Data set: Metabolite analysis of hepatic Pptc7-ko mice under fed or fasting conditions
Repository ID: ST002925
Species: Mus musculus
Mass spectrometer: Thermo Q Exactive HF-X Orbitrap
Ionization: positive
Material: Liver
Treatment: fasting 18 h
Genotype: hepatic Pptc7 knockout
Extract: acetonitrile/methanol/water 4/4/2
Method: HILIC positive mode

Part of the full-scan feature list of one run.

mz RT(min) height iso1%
160.0966 0.04 4.8e5 -
123.0553 0.06 1.1e6 -
158.0962 0.15 5.1e5 -
192.9441 0.23 1.2e6 -
107.9670 0.24 3.9e6 -
123.9407 0.24 2.7e6 -
139.9144 0.24 2.5e6 -
190.0195 0.24 5.8e5 -
148.9931 0.25 4.0e6 -
164.9670 0.25 6.9e5 -
233.9705 0.29 4.6e5 -
142.1225 0.31 7.1e5 -
146.0186 0.32 3.6e6 -
701.4082 0.32 1.5e6 -
181.0281 0.32 7.8e5 -
205.9434 0.32 4.7e5 -
189.9695 0.32 3.8e5 -
165.1132 0.36 6.4e5 -
166.0972 0.39 7.9e5 -
475.2963 0.42 3.7e6 33
415.2106 0.43 2.6e6 -
898.7827 0.44 4.1e6 59
870.7523 0.44 3.9e6 52
896.7673 0.44 3.8e6 60
680.4790 0.44 3.7e6 -
900.7977 0.44 2.8e6 45
920.7670 0.44 2.3e6 61
894.7516 0.44 2.1e6 60
575.5033 0.44 2.1e6 39
846.7518 0.44 2.0e6 57
922.7819 0.44 1.8e6 58
844.7363 0.44 1.8e6 50
868.7360 0.44 1.6e6 -
599.5022 0.44 1.5e6 -
504.3213 0.44 1.4e6 -
186.9950 0.44 1.3e6 -
199.9987 0.44 1.3e6 -
607.3898 0.44 1.2e6 38
877.7234 0.44 1.1e6 52
918.7517 0.44 1.1e6 -
573.4871 0.44 1.1e6 -
879.7384 0.44 1.0e6 50
842.7207 0.44 9.3e5 -
944.7675 0.44 9.2e5 -
577.5181 0.44 8.7e5 -
946.7820 0.44 8.6e5 -
903.7382 0.44 8.3e5 -
892.7374 0.44 8.3e5 -
866.7208 0.44 6.7e5 -
199.0008 0.44 5.0e5 -
901.7247 0.44 5.0e5 -
905.7522 0.44 4.7e5 -
736.5414 0.44 4.4e5 -
934.6384 0.45 2.3e6 -
682.5387 0.45 2.2e6 -
639.4948 0.45 2.1e6 43
339.2887 0.45 2.1e6 -
615.4958 0.45 1.9e6 43
641.5108 0.45 1.6e6 43
601.5177 0.45 1.6e6 44
313.2729 0.45 1.6e6 -
848.7670 0.45 1.5e6 -
658.5389 0.45 1.5e6 -
269.2259 0.45 1.4e6 -
636.5547 0.45 1.2e6 -
613.4801 0.45 1.1e6 60
687.4945 0.45 1.0e6 -
617.5125 0.45 9.3e5 -
318.2996 0.45 8.9e5 -
875.7102 0.45 6.1e5 51
354.3360 0.45 4.5e5 -
385.2927 0.46 2.0e6 -
380.3364 0.46 1.3e6 -
118.0652 0.46 9.6e5 -
452.3939 0.46 5.7e5 -
336.3112 0.47 4.2e6 -
264.0903 0.47 3.9e6 -
445.2011 0.47 3.5e6 -
146.9801 0.47 2.3e6 -
259.1687 0.47 2.2e6 -
130.1589 0.47 1.7e6 -
350.2223 0.48 3.3e6 -
427.2434 0.48 3.3e6 -
347.3145 0.48 3.1e6 -
172.0786 0.48 2.6e6 -
367.2014 0.48 2.3e6 -
436.3981 0.48 1.9e6 -
369.2966 0.49 4.4e6 -
390.2745 0.49 3.9e6 -
375.7944 0.49 3.8e6 -
417.2527 0.49 3.5e6 -
361.2348 0.49 3.2e6 -
132.0475 0.49 2.8e6 -
302.1855 0.49 2.6e6 -
96.1560 0.49 2.5e6 -
96.1577 0.49 2.4e6 -
293.1851 0.49 2.4e6 -
364.3405 0.49 2.2e6 -
135.0797 0.49 4.3e6 -
630.6168 0.49 4.0e6 -
133.1010 0.49 2.3e6 -
188.0559 0.49 1.8e6 -
446.3114 0.49 1.8e6 -
366.2836 0.50 2.9e6 -
212.2005 0.50 2.7e6 -
390.2974 0.50 2.5e6 -
116.0706 0.50 1.4e6 -
150.0911 0.51 4.2e6 -
181.1008 0.51 3.4e6 -
443.3324 0.52 4.2e6 -
370.3313 0.52 3.0e6 -
210.1273 0.52 2.7e6 -
80.0499 0.52 1.7e6 -
111.0441 0.53 4.0e6 -
194.0089 0.53 3.9e6 -
413.1946 0.53 3.4e6 -
415.7590 0.53 3.4e6 -
528.2693 0.53 3.1e6 -
85.0288 0.53 2.7e6 -
83.0496 0.53 2.5e6 -
69.0340 0.53 2.0e6 -
98.7521 0.53 1.9e6 -
573.3785 0.53 1.8e6 -
98.7539 0.53 1.8e6 -
414.6564 0.53 1.7e6 -
256.0452 0.53 1.6e6 -
173.0958 0.53 1.5e6 -
127.0388 0.53 1.5e6 -
239.2112 0.54 4.1e6 -
409.1614 0.54 3.3e6 -
121.0648 0.54 3.2e6 -
267.1223 0.54 3.1e6 -
138.1275 0.54 3.1e6 -
145.1009 0.54 2.6e6 -
146.0961 0.54 2.2e6 -
502.2790 0.54 2.1e6 -
450.3504 0.54 1.7e6 -
348.2887 0.54 1.5e6 -
133.0857 0.54 4.2e6 -
211.1688 0.54 4.1e6 -
254.2473 0.54 3.6e6 -
167.9933 0.54 1.5e6 -
184.1693 0.54 9.7e5 -
255.2062 0.55 4.1e6 -
120.0808 0.55 3.5e6 -
193.1584 0.55 3.3e6 -
95.0859 0.55 3.2e6 -
386.3255 0.55 3.2e6 -
134.0962 0.55 2.9e6 -
392.3120 0.55 2.5e6 -
256.2264 0.55 2.2e6 -
200.1642 0.55 2.1e6 -
81.0703 0.55 1.4e6 -
296.2580 0.55 1.2e6 -
570.4567 0.56 3.9e6 -
175.1478 0.56 3.2e6 -
244.2267 0.56 3.0e6 -
297.1327 0.56 2.9e6 -
123.0804 0.56 2.3e6 -
109.1013 0.56 2.2e6 -
284.2214 0.56 1.9e6 -
242.2109 0.56 1.7e6 -
163.1478 0.57 4.2e6 -
243.2062 0.57 3.9e6 -
448.2320 0.57 3.7e6 -
268.2265 0.57 3.6e6 -
614.4827 0.57 3.6e6 -
411.2368 0.57 3.0e6 -
446.2735 0.57 3.0e6 -
122.0965 0.57 2.7e6 -
628.4988 0.57 2.6e6 -
511.2294 0.57 2.5e6 -
227.2113 0.57 2.3e6 -
366.2995 0.57 2.2e6 -
121.1012 0.57 1.5e6 -
156.1017 0.57 1.4e6 -
179.1427 0.57 1.2e6 -
561.3957 0.57 1.2e6 -
97.0651 0.57 1.2e6 -
155.1176 0.57 1.2e6 -
364.2833 0.57 1.0e6 -
197.1532 0.57 9.9e5 -
135.1167 0.57 9.8e5 -
482.2931 0.58 4.3e6 -
500.3037 0.58 4.2e6 35
250.1105 0.58 2.3e6 -
266.1720 0.58 1.9e6 -
210.1849 0.58 1.6e6 -
649.5179 0.58 1.5e6 -
451.2293 0.58 1.5e6 -
313.2731 0.58 8.1e5 -
359.2353 0.59 3.9e6 -
365.1563 0.59 3.3e6 -
165.0755 0.59 1.7e6 -
770.5596 0.59 1.7e6 -
344.2270 0.59 1.6e6 -
314.1776 0.59 1.5e6 -
388.2515 0.59 1.5e6 -
316.1747 0.59 1.1e6 -
818.5664 0.59 9.8e5 39
795.5676 0.59 5.6e5 -
137.0707 0.59 4.7e5 -
300.2009 0.60 2.1e6 -
256.1748 0.60 2.0e6 -
432.2793 0.60 1.6e6 -
283.1745 0.60 1.6e6 -
536.2642 0.60 1.4e6 -
476.3056 0.60 1.3e6 -
520.3320 0.60 1.2e6 -
564.3578 0.60 8.5e5 -
327.2005 0.60 7.8e5 -
621.3020 0.60 5.1e5 -
796.5796 0.60 4.9e5 -
497.2349 0.60 4.6e5 -
603.2913 0.60 4.3e5 -
652.4095 0.60 4.0e5 -
279.2037 0.60 2.2e6 -
332.3150 0.60 2.0e6 -
349.1823 0.60 1.8e6 -
393.2087 0.60 1.7e6 -
437.2335 0.60 1.5e6 -
75.0446 0.60 1.4e6 -
481.2607 0.60 1.4e6 -
724.5263 0.60 1.3e6 -
525.2874 0.60 1.2e6 -
569.3133 0.60 1.0e6 29
346.3307 0.60 8.8e5 -
613.3392 0.60 8.7e5 -
383.1434 0.60 8.6e5 -
409.1830 0.60 7.0e5 -
388.2634 0.60 6.8e5 -
608.3850 0.60 6.6e5 -
583.3229 0.60 5.9e5 -
715.5085 0.60 5.7e5 -
453.2074 0.60 5.6e5 -
408.2852 0.60 5.0e5 -
332.3303 0.61 3.3e6 -
305.1564 0.61 2.7e6 13
560.2617 0.61 2.1e6 23
619.2713 0.61 2.0e6 34
735.3332 0.61 9.1e5 48
196.1257 0.61 4.2e5 -
272.0920 0.61 3.8e5 -
360.3618 0.61 3.8e5 -
268.9979 0.62 8.5e5 -
270.3148 0.62 5.7e5 -
812.4452 0.62 4.0e5 -
119.0603 0.63 1.9e6 -
123.1441 0.63 1.8e6 -
395.1669 0.63 1.2e6 -
122.9655 0.63 1.2e6 -
815.5371 0.63 1.0e6 53
376.3178 0.63 7.3e5 -
851.3951 0.63 7.1e5 -
233.0782 0.63 6.8e5 -
212.1488 0.63 5.6e5 -
392.3128 0.63 5.0e5 -
409.1610 0.63 5.0e5 -
881.5124 0.63 4.8e5 -
374.3619 0.63 4.3e5 -
806.5001 0.63 4.0e5 -
290.2683 0.64 3.0e6 16
337.1039 0.64 3.0e6 23
181.0281 0.64 2.3e6 -
909.5445 0.64 2.3e6 58
232.0610 0.64 2.1e6 -
812.5144 0.64 1.7e6 68
284.2002 0.64 1.6e6 24
210.0790 0.64 1.5e6 -
316.2112 0.64 1.4e6 -
858.5238 0.64 1.3e6 74
834.5270 0.64 1.3e6 47
199.0008 0.64 1.1e6 -
784.5124 0.64 1.0e6 -
809.5164 0.64 9.3e5 48
222.0545 0.64 7.9e5 -
339.1705 0.64 7.3e5 -
374.3022 0.64 6.6e5 -
832.5080 0.64 6.5e5 -
750.5398 0.64 6.1e5 -
74.0605 0.64 5.9e5 -
200.9963 0.64 4.5e5 -
248.0380 0.64 4.4e5 -
736.4878 0.64 4.1e5 -
280.2070 0.64 3.7e5 -
854.5656 0.64 3.7e5 -
925.5173 0.64 3.4e5 -
199.9986 0.65 2.1e6 -
252.1565 0.65 1.5e6 -
471.3057 0.65 9.9e5 -
782.5673 0.65 9.4e5 -
832.5818 0.65 9.4e5 60
369.1602 0.65 9.2e5 -
754.5361 0.65 5.3e5 -
165.0506 0.65 5.3e5 -
265.1880 0.65 4.4e5 -
362.3256 0.65 4.2e5 -
110.0601 0.65 3.9e5 -
241.0251 0.65 3.9e5 -
319.3030 0.65 3.6e5 -
268.1516 0.65 3.4e5 -
173.0781 0.66 4.1e6 7
788.5172 0.66 3.7e6 44
553.2550 0.66 3.4e6 40
738.5048 0.66 3.2e6 44
744.5516 0.66 2.9e6 46
79.9902 0.66 2.6e6 -
806.5678 0.66 2.4e6 62
814.5324 0.66 2.1e6 -
186.9950 0.66 1.8e6 -
794.5619 0.66 1.6e6 -
714.5054 0.66 1.5e6 -
333.3338 0.66 9.3e5 -
122.0965 0.66 8.9e5 -
256.2993 0.66 8.9e5 -
830.4939 0.66 8.6e5 -
502.2788 0.66 8.2e5 -
802.4758 0.66 8.0e5 60
202.9688 0.66 8.0e5 -
834.5963 0.66 6.3e5 -
725.5293 0.66 5.7e5 -
760.4869 0.66 5.6e5 59
284.9718 0.66 4.8e5 -
459.1762 0.66 4.5e5 -
752.5561 0.66 4.5e5 -
509.2270 0.66 4.4e5 -
456.1681 0.66 3.7e5 -
852.3991 0.66 3.7e5 -
931.5259 0.66 3.6e5 -
569.2289 0.66 3.2e6 33
599.3889 0.66 2.6e6 -
421.1959 0.66 9.7e5 -
589.3263 0.66 7.7e5 -
576.3309 0.66 6.0e5 49
316.2839 0.66 5.1e5 -
911.5513 0.66 4.8e5 -
828.4908 0.66 4.8e5 -
480.2439 0.66 4.4e5 -
717.4172 0.66 3.9e5 -
597.4864 0.66 3.8e5 -
289.2925 0.66 3.7e5 -
89.0712 0.66 3.6e5 -
122.7216 0.67 1.5e6 -
123.3904 0.67 1.5e6 -
117.0659 0.67 1.1e6 -
653.3209 0.67 1.0e6 -
79.0418 0.67 8.6e5 -
447.2564 0.67 7.2e5 -
257.2663 0.67 3.9e5 -
119.0604 0.68 2.9e6 -
164.0736 0.68 1.5e6 -
95.0607 0.68 4.4e5 -
783.5707 0.68 3.8e5 -
158.9638 0.69 6.5e5 -
638.3455 0.69 4.0e5 -
584.4716 0.69 3.5e5 -
124.0867 0.70 3.3e6 -
708.5103 0.70 2.7e6 49
446.2528 0.70 2.4e6 -
199.9903 0.70 1.1e6 -
74.0969 0.70 1.1e6 -
712.2998 0.70 1.1e6 -
449.3476 0.70 5.0e5 -
174.9378 0.70 4.5e5 -
666.4622 0.70 4.1e5 -
113.1074 0.70 3.4e5 -
79.9902 0.71 3.7e6 -
123.0805 0.71 8.5e5 -
654.3245 0.71 5.5e5 -
237.1230 0.71 5.3e5 -
407.3009 0.73 1.1e6 -
498.3065 0.73 8.0e5 -
130.0650 0.73 3.7e5 -
710.5165 0.73 3.5e5 -
79.9902 0.74 4.3e6 -
599.3892 0.74 2.9e6 37
300.1982 0.74 2.3e6 34
136.9398 0.74 1.1e6 -
716.4141 0.74 7.0e5 -
164.9671 0.74 4.9e5 -
123.1461 0.74 4.4e5 -
146.1173 0.75 3.7e6 -
119.0604 0.75 3.1e6 -
123.1264 0.75 1.2e6 -
118.0863 0.75 8.2e5 -
713.3023 0.75 4.6e5 -
496.4196 0.75 3.5e5 -
367.3309 0.76 1.8e6 26
272.0403 0.76 1.4e6 -
122.9830 0.76 1.0e6 -
259.2010 0.76 8.3e5 -
528.2695 0.76 6.1e5 -
137.0706 0.76 4.8e5 -
324.2250 0.76 4.0e5 -
695.4973 0.76 3.7e5 -
228.2319 0.76 3.5e5 -
132.1019 0.77 9.9e5 -
489.3176 0.77 3.6e5 -
567.1491 0.77 3.4e5 -
294.0221 0.78 1.9e6 -
